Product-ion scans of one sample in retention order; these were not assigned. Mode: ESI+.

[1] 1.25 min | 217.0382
-----
97.995,0.411;
98.989,0.061;
107.001,0.298;
107.999,0.087;
108.982,0.061;
116.004,0.346;
117.005,0.080;
125.008,0.084;
134.959,0.100;
137.002,0.693;
137.033,0.064;
137.054,0.070;
137.999,0.176;
139.001,0.089;
143.983,0.068;
146.007,1.000;
147.006,0.298;
148.010,0.062;
156.925,0.061;
157.008,0.084;
168.942,0.062;
176.007,0.407;
176.062,0.054;
177.006,0.057;
178.945,0.144;
185.980,0.055;
215.087,0.062;
215.133,0.067
-----

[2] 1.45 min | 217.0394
-----
89.941,0.041;
97.996,0.129;
106.999,0.181;
116.004,0.334;
117.000,0.065;
122.989,0.047;
125.010,0.059;
134.952,0.062;
135.891,0.044;
137.001,0.702;
137.163,0.045;
138.000,0.110;
138.997,0.075;
140.996,0.085;
143.935,0.044;
143.970,0.044;
146.007,1.000;
146.060,0.042;
146.121,0.039;
147.004,0.158;
148.003,0.093;
159.011,0.070;
176.008,0.216;
177.011,0.072;
178.016,0.044;
178.946,0.065;
185.977,0.047;
215.123,0.047
-----

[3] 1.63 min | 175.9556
-----
90.986,0.049;
97.995,0.876;
98.064,0.055;
98.992,0.168;
99.986,0.039;
101.004,0.221;
105.980,0.047;
107.000,0.812;
107.998,0.124;
114.985,0.048;
116.005,1.000;
117.002,0.084;
117.997,0.047;
118.952,0.050;
125.009,0.133;
134.957,0.061;
136.893,0.040;
137.002,0.667;
137.129,0.056;
137.999,0.111;
140.010,0.051;
142.002,0.041;
146.007,0.507;
147.006,0.126;
148.003,0.051;
150.947,0.042;
158.119,0.148;
158.974,0.076
-----

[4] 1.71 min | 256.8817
-----
100.969,0.070;
101.943,0.058;
107.052,0.065;
122.927,0.071;
123.004,0.059;
132.941,0.063;
132.960,0.070;
134.958,0.347;
135.960,0.074;
137.892,0.079;
152.966,0.106;
173.133,0.062;
176.951,0.059;
178.946,1.000;
179.104,0.056;
179.947,0.116;
180.099,0.056;
180.947,0.181;
180.986,0.074;
181.083,0.060;
183.925,0.086;
189.160,0.079;
196.958,0.289;
218.923,0.081;
223.098,0.059;
230.163,0.059;
234.937,0.066;
255.161,0.065
-----

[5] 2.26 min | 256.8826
-----
92.998,0.114;
97.056,0.082;
132.945,0.086;
132.963,0.103;
134.956,0.389;
135.926,0.076;
135.961,0.067;
150.953,0.074;
162.977,0.162;
165.130,0.080;
168.950,0.076;
176.954,0.084;
177.165,0.090;
178.946,1.000;
179.946,0.088;
179.969,0.101;
180.944,0.101;
180.993,0.088;
193.021,0.072;
196.956,0.208;
199.135,0.076;
207.168,0.078;
212.963,0.067;
218.938,0.082;
237.148,0.093;
254.965,0.086;
255.089,0.069
-----

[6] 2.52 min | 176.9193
-----
90.988,0.080;
97.994,0.452;
99.988,0.077;
101.003,1.000;
107.000,0.262;
107.998,0.097;
109.000,0.087;
116.006,0.369;
117.011,0.107;
126.967,0.073;
128.955,0.095;
134.957,0.142;
136.959,0.075;
137.003,0.559;
138.006,0.068;
138.997,0.092;
139.058,0.089;
140.010,0.080;
140.996,0.080;
144.990,0.124;
146.007,0.860;
147.009,0.070;
148.006,0.092;
156.958,0.112;
158.019,0.097;
158.114,0.075;
169.955,0.068;
175.118,0.087
-----

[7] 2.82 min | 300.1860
-----
140.149,0.464;
148.971,0.423;
162.975,0.742;
163.075,0.547;
163.108,0.454;
180.984,0.681;
183.125,0.505;
199.169,0.536;
202.123,0.536;
212.081,0.464;
219.955,0.805;
222.014,0.423;
222.108,0.681;
223.033,0.516;
229.035,0.474;
238.136,0.464;
240.988,1.000;
241.959,0.505;
254.158,0.454;
256.231,0.516;
257.249,0.897;
259.911,0.454;
261.051,0.474;
263.149,0.454;
263.734,0.557;
265.242,0.454;
268.187,0.567;
280.092,0.423
-----

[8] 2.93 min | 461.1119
-----
146.066,0.393;
182.044,0.470;
182.122,0.393;
189.161,0.367;
199.116,0.410;
205.157,0.470;
207.173,0.333;
208.187,0.513;
219.177,0.342;
229.132,1.000;
255.115,0.590;
264.135,0.410;
287.026,0.376;
297.203,0.581;
375.075,0.385;
380.103,0.393;
383.131,0.385;
385.179,0.342;
396.127,0.547;
401.464,0.350;
402.474,0.504;
424.143,0.350;
428.672,0.376;
436.662,0.342;
452.875,0.444;
458.204,0.402;
459.254,0.479;
459.319,0.367
-----

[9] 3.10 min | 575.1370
-----
140.108,0.673;
150.093,0.708;
168.104,1.000;
217.110,0.243;
334.180,0.327;
362.164,0.236;
363.718,0.247;
402.178,0.384;
408.245,0.232;
436.241,0.704;
437.238,0.396;
478.261,0.369;
482.763,0.228;
486.771,0.730;
487.274,0.380;
488.272,0.243;
494.244,0.213;
517.257,0.217;
519.281,0.236;
520.304,0.263;
521.312,0.232;
526.239,0.300;
541.782,0.339;
554.810,0.278;
561.309,0.285;
564.292,0.255;
566.289,0.213;
572.304,0.388
-----

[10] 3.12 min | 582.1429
-----
140.106,0.884;
141.109,0.222;
150.092,0.951;
151.090,0.204;
168.101,1.000;
169.107,0.232;
196.109,0.209;
224.100,0.531;
309.185,0.348;
334.176,0.508;
335.181,0.417;
337.188,0.302;
370.199,0.209;
419.263,0.234;
436.242,0.247;
447.270,0.268;
457.277,0.219;
485.272,0.250;
485.772,0.276;
493.780,0.569;
494.281,0.500;
527.300,0.242;
568.324,0.335;
568.831,0.397;
569.321,0.286;
575.311,0.683;
575.816,0.539;
576.305,0.227
-----

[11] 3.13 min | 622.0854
-----
140.105,0.170;
168.103,0.246;
186.116,0.130;
224.105,0.146;
225.096,0.102;
228.001,0.131;
229.998,0.310;
251.141,0.131;
285.168,0.116;
334.177,0.207;
337.186,0.108;
352.182,0.127;
419.263,0.108;
447.265,0.159;
486.774,0.247;
521.711,0.109;
559.247,0.119;
559.336,0.108;
600.276,0.146;
600.772,0.116;
614.266,0.771;
614.764,0.445;
615.269,1.000;
615.336,0.111;
615.768,0.339;
616.268,0.106;
617.272,0.127;
618.781,0.118
-----

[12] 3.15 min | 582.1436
-----
140.107,0.807;
150.091,1.000;
168.103,0.461;
186.110,0.208;
197.127,0.217;
224.106,0.414;
251.136,0.224;
308.159,0.243;
309.180,0.305;
334.177,0.651;
335.177,0.232;
401.189,0.241;
419.266,0.215;
436.241,0.546;
437.240,0.316;
447.260,0.230;
471.273,0.200;
485.266,0.438;
493.784,0.853;
494.286,0.298;
494.784,0.417;
526.807,0.202;
527.307,0.221;
568.322,0.430;
568.819,0.349;
569.326,0.281;
573.807,0.279;
575.306,0.184
-----

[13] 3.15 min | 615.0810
-----
140.107,1.000;
150.090,0.354;
168.104,0.463;
224.102,0.369;
228.004,0.527;
230.001,0.485;
334.172,0.582;
373.079,0.250;
375.076,0.314;
396.230,0.241;
436.247,0.241;
455.209,0.244;
472.771,0.284;
473.182,0.244;
486.771,0.619;
487.263,0.360;
520.747,0.381;
521.248,0.280;
558.738,0.296;
600.269,0.537;
600.777,0.229;
601.271,0.238;
603.285,0.479;
603.786,0.265;
604.788,0.256;
605.763,0.265;
606.253,0.360;
613.307,0.798
-----

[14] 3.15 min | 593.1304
-----
134.063,0.055;
140.108,0.373;
150.092,0.291;
168.102,0.316;
186.112,0.077;
196.109,0.089;
224.101,0.141;
309.179,0.062;
314.038,0.055;
334.175,0.202;
402.186,0.069;
436.242,0.109;
447.255,0.081;
449.265,0.061;
466.267,0.067;
489.512,0.062;
493.779,0.100;
494.277,0.061;
494.786,0.054;
526.797,0.072;
568.320,0.070;
568.819,0.084;
569.319,0.081;
582.122,0.056;
582.320,1.000;
582.822,0.628;
583.323,0.377;
583.824,0.143
-----

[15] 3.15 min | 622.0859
-----
140.108,0.432;
141.107,0.123;
168.102,0.694;
186.120,0.120;
223.142,0.116;
228.001,0.509;
229.997,0.150;
251.141,0.128;
252.141,0.117;
334.177,0.641;
335.181,0.164;
352.185,0.127;
408.248,0.152;
436.244,0.232;
437.242,0.145;
447.262,0.111;
448.261,0.150;
487.275,0.221;
491.297,0.119;
600.274,0.129;
608.268,0.112;
614.266,1.000;
614.768,0.691;
615.266,0.907;
615.767,0.686;
616.271,0.175;
619.289,0.140;
619.794,0.117
-----

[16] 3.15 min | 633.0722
-----
140.107,0.289;
141.108,0.111;
168.101,0.951;
224.102,0.182;
228.003,0.146;
230.000,0.209;
251.143,0.173;
334.174,0.199;
436.242,0.224;
447.260,0.126;
448.267,0.124;
493.777,0.196;
533.712,0.126;
608.275,0.177;
613.258,0.126;
614.265,0.168;
614.762,0.176;
615.263,0.250;
621.275,0.208;
621.777,0.526;
622.271,0.313;
622.775,0.323;
623.282,0.204;
625.260,1.000;
625.759,0.539;
626.257,0.688;
626.754,0.613;
627.259,0.191
-----

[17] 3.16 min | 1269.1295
-----
241.149,0.127;
352.193,0.106;
365.044,0.106;
388.036,0.127;
405.237,0.124;
437.269,0.121;
519.294,0.155;
549.707,0.134;
633.363,0.129;
641.765,0.111;
642.239,0.103;
663.290,0.124;
857.267,0.109;
1035.489,0.137;
1040.503,0.158;
1041.280,0.124;
1041.492,0.109;
1082.415,0.196;
1083.439,0.160;
1083.908,0.124;
1084.418,0.290;
1114.405,0.150;
1117.457,0.106;
1198.265,0.163;
1201.609,0.269;
1250.493,0.124;
1266.952,0.163;
1267.521,1.000
-----

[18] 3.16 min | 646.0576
-----
140.108,0.263;
208.094,0.164;
228.000,0.475;
334.174,0.175;
364.162,0.175;
483.148,0.180;
542.191,0.297;
548.686,0.147;
549.692,0.196;
550.204,0.184;
550.696,0.288;
551.194,0.258;
551.693,0.212;
552.692,0.175;
556.700,0.440;
557.195,0.293;
557.701,0.311;
558.222,0.247;
599.308,0.210;
621.279,0.180;
621.797,0.161;
624.290,0.355;
633.764,0.175;
642.250,0.359;
642.748,0.307;
643.245,0.871;
643.746,1.000;
644.251,0.436
-----

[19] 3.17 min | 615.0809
-----
140.109,0.422;
168.101,0.540;
208.094,0.148;
223.142,0.169;
224.104,0.183;
228.002,0.352;
229.003,0.135;
251.135,0.355;
308.157,0.197;
334.177,0.600;
335.184,0.137;
338.713,0.158;
373.074,0.204;
375.075,0.153;
419.268,0.146;
436.246,0.390;
437.255,0.178;
478.259,0.166;
486.771,0.374;
487.273,0.239;
487.777,0.148;
600.268,0.215;
602.278,0.201;
603.783,0.175;
604.293,0.188;
606.763,0.143;
612.300,0.161;
613.307,1.000
-----

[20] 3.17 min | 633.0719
-----
140.107,0.389;
168.101,0.416;
186.110,0.186;
228.004,0.307;
230.000,0.192;
251.139,0.158;
334.176,0.309;
352.187,0.098;
408.252,0.098;
436.244,0.230;
493.779,0.158;
494.284,0.154;
559.282,0.120;
614.268,0.345;
614.777,0.135;
615.268,0.146;
615.764,0.260;
621.277,0.427;
621.776,0.407;
622.278,0.562;
622.775,0.514;
623.279,0.133;
625.260,1.000;
625.760,0.686;
626.257,0.676;
626.758,0.575;
627.263,0.133;
627.766,0.146
-----

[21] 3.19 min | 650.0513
-----
208.103,0.254;
224.106,0.177;
228.000,0.201;
230.000,0.307;
251.134,0.171;
308.147,0.254;
334.176,0.203;
345.106,0.183;
349.659,0.171;
372.670,0.180;
429.220,0.189;
469.151,0.174;
492.147,0.286;
492.679,0.180;
539.209,0.183;
548.693,0.224;
551.711,0.186;
556.703,0.687;
557.203,0.313;
557.703,1.000;
558.201,0.298;
560.714,0.371;
613.814,0.283;
639.775,0.180;
646.257,0.832;
646.756,0.799;
647.252,0.743;
647.762,0.224
-----

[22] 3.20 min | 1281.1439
-----
140.105,0.585;
168.098,0.425;
230.075,0.596;
334.175,1.000;
352.182,0.564;
409.801,0.575;
479.093,0.436;
556.696,0.479;
559.207,0.425;
648.747,0.532;
800.650,0.468;
808.302,0.425;
883.602,0.436;
885.911,0.553;
951.332,0.521;
971.015,0.436;
1039.823,0.511;
1073.099,0.425;
1086.420,0.425;
1097.435,0.617;
1098.435,0.915;
1216.551,0.436;
1219.197,0.479;
1225.675,0.479;
1230.495,0.617;
1241.536,0.617;
1242.559,0.425;
1250.106,0.479
-----

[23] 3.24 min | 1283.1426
-----
230.077,0.070;
334.170,0.055;
370.678,0.053;
437.265,0.054;
458.227,0.062;
481.080,0.076;
486.154,0.052;
519.263,0.046;
520.290,0.050;
557.701,0.049;
558.205,0.045;
565.195,0.045;
640.571,0.051;
652.244,0.055;
756.286,0.051;
974.845,0.050;
982.410,0.045;
1096.433,0.082;
1097.432,0.096;
1098.436,0.158;
1099.429,0.101;
1167.219,0.048;
1243.559,0.057;
1244.540,0.076;
1245.547,0.059;
1265.519,0.056;
1277.757,0.053;
1281.532,1.000
-----

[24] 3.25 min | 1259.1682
-----
140.110,0.134;
168.105,0.265;
186.116,0.137;
223.142,0.127;
251.140,0.168;
334.177,1.000;
335.184,0.147;
352.195,0.134;
408.251,0.156;
436.242,0.697;
437.247,0.154;
447.257,0.135;
479.087,0.185;
480.093,0.168;
481.093,0.183;
519.285,0.308;
520.291,0.120;
632.367,0.372;
720.255,0.113;
788.274,0.115;
806.307,0.142;
808.302,0.130;
1058.436,0.212;
1241.537,0.442;
1242.537,0.296;
1243.542,0.361;
1244.544,0.176;
1245.558,0.265
-----

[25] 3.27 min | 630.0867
-----
140.108,0.330;
168.102,0.435;
186.115,0.085;
223.146,0.073;
224.102,0.155;
228.001,0.109;
230.001,0.152;
334.175,0.267;
335.177,0.083;
352.185,0.114;
389.089,0.067;
419.265,0.086;
436.244,0.202;
447.261,0.101;
465.270,0.110;
493.784,0.214;
494.282,0.112;
607.277,0.136;
607.775,0.068;
608.280,0.087;
608.782,0.068;
613.763,0.104;
621.276,0.923;
621.777,0.680;
622.274,1.000;
622.776,0.751;
623.276,0.205;
623.781,0.082
-----

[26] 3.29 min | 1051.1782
-----
135.005,0.136;
181.135,0.187;
209.139,0.163;
222.086,0.142;
230.076,0.130;
354.223,0.178;
382.239,0.130;
391.237,0.148;
424.282,0.154;
480.136,0.145;
481.142,0.130;
529.285,0.133;
544.243,0.160;
557.213,0.136;
558.205,0.130;
650.274,0.145;
737.316,0.136;
779.671,0.142;
806.348,0.139;
911.248,0.184;
931.224,0.133;
1025.031,0.157;
1031.484,0.265;
1032.495,0.280;
1033.484,0.349;
1034.489,0.133;
1049.382,0.130;
1049.504,1.000
-----

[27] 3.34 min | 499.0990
-----
149.093,0.417;
174.027,0.476;
183.063,0.476;
188.986,0.452;
216.065,0.619;
227.001,0.452;
254.079,0.571;
265.067,0.464;
265.164,0.429;
297.207,1.000;
299.207,0.417;
326.202,0.583;
333.151,0.452;
337.199,0.500;
373.081,0.524;
383.151,0.607;
404.204,0.440;
404.841,0.607;
407.215,0.464;
420.890,0.595;
423.680,0.654;
429.175,0.524;
434.970,0.417;
441.160,0.654;
477.212,0.595;
495.324,0.464;
496.743,0.512;
497.306,0.536
-----

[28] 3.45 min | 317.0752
-----
107.966,0.062;
132.102,0.064;
159.117,0.060;
162.974,0.707;
167.085,0.060;
176.110,0.071;
180.985,0.202;
182.990,0.076;
196.830,0.066;
227.181,0.069;
240.988,0.344;
254.959,0.073;
257.188,0.066;
258.995,0.071;
260.014,0.074;
262.146,0.071;
273.928,0.078;
280.039,0.095;
280.099,0.066;
281.119,0.078;
284.295,0.083;
288.917,0.062;
295.059,0.064;
299.159,0.409;
300.089,0.088;
300.159,0.142;
315.098,0.071;
315.226,1.000
-----

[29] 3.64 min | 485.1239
-----
157.992,0.482;
173.133,0.717;
175.132,0.435;
230.961,0.494;
236.095,0.424;
257.073,0.412;
283.182,0.541;
317.139,0.518;
379.091,0.435;
383.225,0.459;
392.885,0.388;
394.801,0.588;
405.250,0.529;
408.960,0.424;
409.186,0.576;
416.858,0.600;
418.408,0.424;
429.233,0.717;
435.656,0.494;
441.290,0.365;
444.088,0.553;
449.236,0.459;
482.263,0.341;
483.096,0.494;
483.257,1.000
-----

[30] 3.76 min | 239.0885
-----
60.001,0.158;
109.066,0.147;
111.040,0.130;
125.976,0.144;
133.088,0.154;
149.962,0.179;
162.975,1.000;
165.128,0.130;
165.961,0.137;
168.175,0.147;
175.098,0.154;
180.984,0.593;
181.127,0.123;
186.975,0.147;
187.098,0.123;
191.978,0.123;
193.965,0.151;
204.109,0.123;
209.118,0.189;
224.167,0.130
-----

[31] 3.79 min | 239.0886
-----
111.044,0.224;
121.063,0.179;
132.996,0.189;
134.956,0.174;
136.971,0.279;
153.127,0.244;
157.977,0.249;
162.973,1.000;
163.000,0.179;
164.104,0.204;
167.078,0.214;
180.983,0.646;
194.964,0.189;
197.063,0.299;
199.099,0.274;
236.983,0.388;
237.148,0.229;
239.086,0.174
-----

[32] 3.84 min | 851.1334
-----
333.064,0.033;
377.875,0.033;
382.878,0.032;
418.856,0.032;
434.241,0.038;
435.287,0.030;
437.124,0.032;
437.192,1.000;
438.113,0.034;
438.197,0.371;
439.193,0.126;
444.881,0.038;
446.894,0.032;
456.173,0.044;
469.920,0.030;
485.255,0.037;
539.195,0.030;
568.276,0.034;
583.353,0.039;
646.180,0.040;
650.239,0.051;
724.366,0.046;
763.183,0.037;
766.485,0.036;
770.248,0.033;
802.003,0.041;
838.521,0.034;
848.469,0.031
-----

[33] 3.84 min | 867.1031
-----
181.140,0.046;
197.974,0.047;
240.155,0.056;
273.089,0.055;
305.186,0.050;
319.245,0.052;
429.324,0.061;
437.187,0.108;
453.167,1.000;
453.863,0.036;
454.174,0.283;
455.161,0.115;
456.162,0.106;
456.789,0.045;
457.072,0.033;
482.060,0.055;
486.264,0.061;
546.926,0.050;
579.073,0.055;
595.218,0.046;
599.255,0.049;
626.754,0.054;
659.733,0.049;
761.985,0.052;
801.963,0.060;
842.202,0.051;
865.500,0.036
-----

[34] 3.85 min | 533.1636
-----
126.092,0.848;
153.139,0.954;
156.129,0.636;
164.985,0.712;
184.139,0.727;
185.956,0.682;
210.020,0.727;
211.204,0.712;
229.210,0.833;
230.952,0.864;
285.238,0.682;
286.255,0.682;
312.239,0.939;
341.044,0.697;
352.111,0.682;
353.269,0.651;
374.750,0.727;
375.758,0.894;
438.186,0.651;
439.198,0.727;
454.304,0.651;
490.879,0.788;
495.759,0.727;
523.259,0.879;
524.252,0.667;
524.744,0.651;
525.780,1.000;
528.238,0.772
-----

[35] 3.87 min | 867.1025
-----
158.964,0.029;
226.944,0.024;
243.936,0.024;
303.231,0.032;
347.146,0.025;
390.986,0.025;
437.194,0.025;
438.201,0.061;
453.037,0.026;
453.167,1.000;
454.172,0.235;
455.168,0.112;
456.169,0.047;
468.794,0.030;
499.004,0.026;
556.894,0.030;
600.971,0.026;
652.916,0.026;
662.005,0.028;
664.311,0.030;
712.715,0.025;
726.859,0.026;
763.721,0.028;
775.665,0.028;
787.879,0.028;
794.300,0.027;
797.961,0.024;
800.431,0.025
-----

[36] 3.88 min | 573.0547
-----
140.956,0.216;
179.113,0.233;
226.950,0.210;
242.012,0.250;
243.066,0.233;
270.986,0.557;
281.032,0.290;
282.904,0.278;
299.235,0.261;
303.072,0.210;
375.214,0.216;
402.174,0.227;
437.186,1.000;
438.194,0.449;
439.207,0.295;
440.258,0.222;
462.836,0.250;
468.548,0.216;
485.259,0.239;
497.213,0.239;
499.175,0.511;
529.707,0.267;
530.298,0.312;
530.697,0.301;
531.715,0.278;
533.741,0.222;
540.235,0.216;
570.196,0.244
-----

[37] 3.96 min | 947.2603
-----
216.929,0.050;
287.101,0.055;
301.242,0.050;
347.165,0.050;
354.977,0.053;
385.859,0.053;
480.344,0.053;
484.676,0.053;
484.966,0.047;
485.271,1.000;
486.273,0.455;
487.285,0.193;
659.217,0.070;
744.299,0.050;
784.113,0.051;
786.723,0.057;
815.303,0.063;
838.861,0.058;
864.603,0.065;
896.929,0.049;
923.873,0.049;
943.985,0.073
-----

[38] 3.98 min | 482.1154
-----
97.064,0.105;
98.069,0.078;
121.105,0.066;
125.099,0.084;
135.118,0.066;
137.131,0.075;
157.128,0.081;
185.046,0.101;
191.180,0.197;
192.182,0.131;
202.897,0.068;
203.027,0.074;
209.189,0.230;
226.087,0.066;
227.204,0.149;
228.201,0.105;
242.115,0.072;
251.124,0.236;
255.159,0.068;
265.141,0.066;
276.957,0.069;
293.046,0.152;
297.870,0.084;
301.238,1.000;
302.241,0.245;
323.217,0.099;
324.225,0.072;
341.750,0.074
-----

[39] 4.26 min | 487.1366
-----
109.100,0.597;
134.975,0.582;
162.946,0.791;
185.048,1.000;
217.190,0.507;
220.940,0.716;
253.924,0.552;
317.966,0.716;
323.233,0.821;
330.841,0.701;
342.170,0.895;
343.858,0.522;
352.911,0.641;
397.832,0.970;
401.002,0.582;
402.231,0.657;
402.902,0.761;
409.230,0.716;
418.229,0.627;
450.157,0.671;
484.782,0.776
-----

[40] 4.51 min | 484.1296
-----
108.953,0.152;
109.100,0.128;
147.035,0.156;
185.043,0.131;
211.207,0.370;
215.069,0.121;
229.214,0.163;
252.128,0.163;
281.280,0.128;
285.242,1.000;
287.266,0.121;
303.253,0.484;
304.255,0.142;
312.268,0.194;
373.263,0.135;
379.060,0.173;
397.852,0.170;
403.849,0.128;
407.172,0.152;
422.179,0.131;
458.706,0.156;
474.652,0.256;
481.056,0.142;
481.255,0.111;
481.314,0.149
-----

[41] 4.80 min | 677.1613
-----
107.966,0.298;
207.086,0.465;
244.020,0.328;
266.944,0.366;
271.123,0.336;
319.227,0.298;
347.099,0.336;
393.008,0.412;
393.316,0.328;
413.262,0.336;
428.290,0.282;
430.872,0.389;
448.090,0.298;
473.725,0.336;
475.116,0.298;
515.318,1.000;
516.324,0.671;
522.791,0.328;
542.889,0.298;
543.182,0.389;
593.812,0.359;
596.798,0.298;
603.395,0.412;
613.084,0.298;
617.700,0.465;
630.773,0.290;
663.687,0.366;
674.870,0.382
-----

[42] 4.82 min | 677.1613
-----
132.987,0.330;
159.967,0.385;
219.113,0.330;
226.952,0.321;
305.207,0.440;
314.279,0.395;
347.103,0.349;
371.158,0.349;
390.943,0.422;
410.831,0.404;
515.325,1.000;
516.328,0.459;
517.327,0.340;
538.858,0.358;
543.790,0.385;
552.817,0.321;
566.788,0.431;
567.997,0.349;
586.275,0.468;
602.027,0.376;
606.292,0.340;
633.305,0.615
-----

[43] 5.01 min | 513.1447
-----
158.960,0.780;
166.084,0.610;
186.046,0.593;
237.127,0.644;
243.116,0.763;
259.085,1.000;
292.910,0.695;
309.131,0.627;
334.981,0.797;
356.863,0.729;
357.856,0.847;
359.922,0.610;
360.028,0.729;
366.869,0.627;
369.125,0.712;
376.832,0.712;
433.147,0.593;
438.032,0.898;
451.805,0.797;
460.037,0.898;
465.895,0.593;
466.157,0.678;
478.214,0.695;
485.751,0.729;
511.292,0.661;
511.386,0.847
-----

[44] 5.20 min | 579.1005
-----
115.034,0.072;
149.018,0.038;
175.135,0.038;
232.000,0.038;
249.007,0.088;
250.016,0.050;
332.298,0.040;
341.051,0.091;
343.165,0.047;
345.917,0.039;
353.265,1.000;
354.268,0.188;
395.272,0.042;
425.153,0.040;
428.430,0.042;
467.271,0.040;
521.309,0.045;
522.263,0.044;
523.761,0.045;
538.041,0.039;
547.704,0.043;
551.713,0.040;
559.321,0.047;
561.273,0.063;
562.266,0.057;
564.270,0.039;
574.995,0.042;
576.256,0.045
-----

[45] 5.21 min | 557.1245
-----
44.901,0.046;
96.088,0.051;
123.113,0.048;
138.133,0.044;
148.004,0.060;
211.248,0.042;
220.931,0.056;
239.240,0.334;
240.240,0.086;
241.249,0.041;
257.245,0.081;
275.261,0.052;
278.922,0.044;
288.915,0.048;
313.274,1.000;
314.279,0.145;
315.280,0.121;
331.284,0.530;
332.286,0.136;
333.290,0.049;
341.195,0.056;
403.154,0.044;
465.241,0.042;
489.241,0.057;
512.850,0.042;
540.281,0.046;
541.299,0.069;
555.276,0.049
-----

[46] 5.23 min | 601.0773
-----
148.967,0.326;
210.962,0.249;
228.967,0.271;
228.988,0.293;
260.082,0.254;
264.971,0.238;
270.986,1.000;
271.087,0.227;
271.996,0.232;
272.994,0.238;
286.980,0.254;
288.993,0.199;
325.847,0.265;
343.224,0.199;
345.021,0.298;
407.112,0.215;
407.317,0.193;
415.264,0.331;
449.128,0.193;
488.774,0.265;
491.903,0.210;
504.846,0.232;
547.341,0.271;
583.234,0.199;
598.247,0.193;
599.164,0.243;
599.247,0.204;
599.339,0.215
-----

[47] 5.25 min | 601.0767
-----
107.007,0.217;
135.003,0.280;
151.080,0.343;
198.976,0.223;
222.956,0.257;
228.977,0.251;
240.980,0.206;
267.960,0.257;
268.964,0.200;
270.985,1.000;
295.207,0.354;
327.016,0.297;
345.021,0.388;
355.893,0.217;
393.253,0.206;
413.206,0.246;
470.279,0.234;
480.035,0.217;
500.210,0.257;
529.887,0.348;
531.987,0.217;
535.279,0.228;
567.802,0.217;
576.939,0.206;
578.896,0.308;
593.317,0.263;
599.319,0.200
-----

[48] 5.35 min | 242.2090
-----
162.973,1.000;
171.042,0.272;
173.949,0.251;
180.986,0.487;
181.939,0.189;
182.985,0.204;
221.870,0.209;
238.942,0.319
-----

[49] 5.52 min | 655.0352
-----
265.130,0.262;
344.190,0.333;
395.043,0.262;
424.275,0.405;
453.020,0.310;
481.200,0.256;
493.227,0.280;
494.188,0.482;
506.237,0.369;
507.205,0.321;
517.969,0.304;
523.199,0.500;
524.206,0.500;
524.253,0.423;
525.218,0.411;
536.186,0.375;
539.221,0.405;
541.215,0.286;
545.001,0.274;
549.858,0.256;
551.225,0.589;
553.210,0.488;
554.217,0.357;
557.750,0.310;
561.847,0.333;
568.232,1.000;
587.972,0.256;
639.485,0.256
-----

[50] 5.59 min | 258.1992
-----
113.135,0.854;
129.986,0.982;
162.977,0.909;
178.951,0.727;
195.173,0.963;
199.948,0.782;
203.170,1.000;
222.134,0.982;
232.931,0.891;
239.147,0.691;
240.063,0.637;
256.258,0.782
-----

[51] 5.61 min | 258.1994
-----
135.117,0.462;
150.054,0.449;
152.146,0.602;
176.952,0.474;
178.956,0.474;
179.071,0.513;
180.071,0.564;
180.993,0.551;
189.162,0.513;
196.959,0.526;
197.980,0.513;
203.104,0.628;
239.158,1.000;
245.053,0.577;
248.951,0.577;
256.304,0.628
-----

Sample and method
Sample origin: Cyanobacteria
MS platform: maXis
Study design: A library of chromatographic fractions from cyanobacteria collections was profiled by LC-MS/MS for molecular networking and natural product discovery. Runs are plate-well fractions plus DMSO and solvent blanks; no treatment comparison is designed.
Preparation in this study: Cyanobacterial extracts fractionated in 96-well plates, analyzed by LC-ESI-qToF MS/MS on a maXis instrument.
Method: LC-ESI-qToF MS/MS, maXis
Project: Cyanobacteria
Repository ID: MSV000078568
